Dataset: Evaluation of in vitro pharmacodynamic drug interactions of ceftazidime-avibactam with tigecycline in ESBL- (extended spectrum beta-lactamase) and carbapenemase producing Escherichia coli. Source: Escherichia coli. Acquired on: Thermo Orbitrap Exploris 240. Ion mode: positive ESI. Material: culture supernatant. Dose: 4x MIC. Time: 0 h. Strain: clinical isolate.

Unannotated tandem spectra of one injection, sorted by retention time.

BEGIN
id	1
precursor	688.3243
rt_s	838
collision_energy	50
     peak_mz       I(rel)
-------------------------
     84.0444        0.383
     84.0807        0.586
     86.0602        1.000
    143.0813        0.431
    150.8825        0.378
    171.0754        0.579
    242.1076        0.352
    287.9129        0.329
    388.2204        0.849
END

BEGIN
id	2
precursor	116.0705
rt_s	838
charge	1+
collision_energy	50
     peak_mz       I(rel)
-------------------------
     70.0651        1.000
    116.0705        0.219
END

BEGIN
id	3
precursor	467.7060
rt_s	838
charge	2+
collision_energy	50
     peak_mz       I(rel)
-------------------------
    113.0705        0.117
    124.0395        0.331
    228.4110        1.000
    278.0585        0.114
    779.3242        0.131
END

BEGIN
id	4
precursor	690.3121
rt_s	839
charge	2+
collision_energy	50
     peak_mz       I(rel)
-------------------------
    143.0815        0.402
    155.0802        0.178
    171.0770        0.362
    187.1075        1.000
    228.4121        0.806
    258.2469        0.115
    268.1292        0.137
    312.1302        0.140
    355.5053        0.129
    357.1772        0.237
    448.1946        0.203
    454.2325        0.401
    486.6117        0.129
    499.2234        0.152
    628.2700        0.307
    756.3356        0.208
    798.3381        0.381
   1065.4576        0.155
   1081.4923        0.139
END

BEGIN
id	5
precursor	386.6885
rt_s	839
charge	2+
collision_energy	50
     peak_mz       I(rel)
-------------------------
     81.6472        0.096
     84.0806        0.112
     86.0601        0.157
     88.2618        0.081
     89.9898        0.091
    112.0865        0.087
    120.4957        0.086
    126.3653        0.079
    228.4238        1.000
    250.5198        0.083
    439.2974        0.083
    531.9451        0.076
END

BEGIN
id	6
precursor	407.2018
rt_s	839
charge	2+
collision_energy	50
     peak_mz       I(rel)
-------------------------
     86.0602        0.153
     90.1869        0.091
     94.6158        0.091
     94.8523        0.096
    100.2108        0.088
    100.9346        0.084
    152.7396        0.086
    157.2879        0.084
    175.1175        0.098
    190.1556        0.084
    228.3955        0.202
    228.4268        1.000
    409.4033        0.082
    630.2742        0.103
END

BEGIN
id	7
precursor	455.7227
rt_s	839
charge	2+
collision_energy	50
     peak_mz       I(rel)
-------------------------
    128.2425        0.174
    169.0602        0.162
    178.7287        0.164
    228.4058        1.000
    228.4382        0.429
    316.2260        0.153
    343.1740        0.204
    611.2467        0.179
    668.1470        0.185
END

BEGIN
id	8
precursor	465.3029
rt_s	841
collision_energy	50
     peak_mz       I(rel)
-------------------------
     67.0200        0.378
     70.0651        1.000
     86.0601        0.687
    158.0907        0.367
    314.0041        0.333
END

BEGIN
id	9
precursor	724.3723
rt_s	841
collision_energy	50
     peak_mz       I(rel)
-------------------------
     86.0604        0.173
     98.0463        0.100
    112.0871        0.363
    127.0869        0.251
    169.1084        0.205
    197.1033        0.126
    244.1303        0.169
    286.8012        0.099
    297.9006        0.106
    437.0050        0.101
    511.2508        0.223
    596.3147        0.161
    707.3412        0.247
    724.3715        1.000
END

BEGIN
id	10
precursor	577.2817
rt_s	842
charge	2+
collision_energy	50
     peak_mz       I(rel)
-------------------------
    128.1077        0.257
    129.1025        1.000
    130.0862        0.719
    147.1131        0.862
    173.1283        0.704
    245.1159        0.289
    262.1409        0.908
    359.1553        0.254
    375.5750        0.241
    377.1678        0.729
    528.0744        0.215
    815.4464        0.233
END

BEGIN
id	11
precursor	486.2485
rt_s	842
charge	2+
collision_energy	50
     peak_mz       I(rel)
-------------------------
    129.1021        0.282
    131.5058        0.169
    155.0795        0.217
    173.0552        0.226
    228.3700        0.192
    228.4228        1.000
END

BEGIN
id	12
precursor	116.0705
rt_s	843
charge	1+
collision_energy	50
     peak_mz       I(rel)
-------------------------
     70.0650        1.000
    116.0705        0.226
END
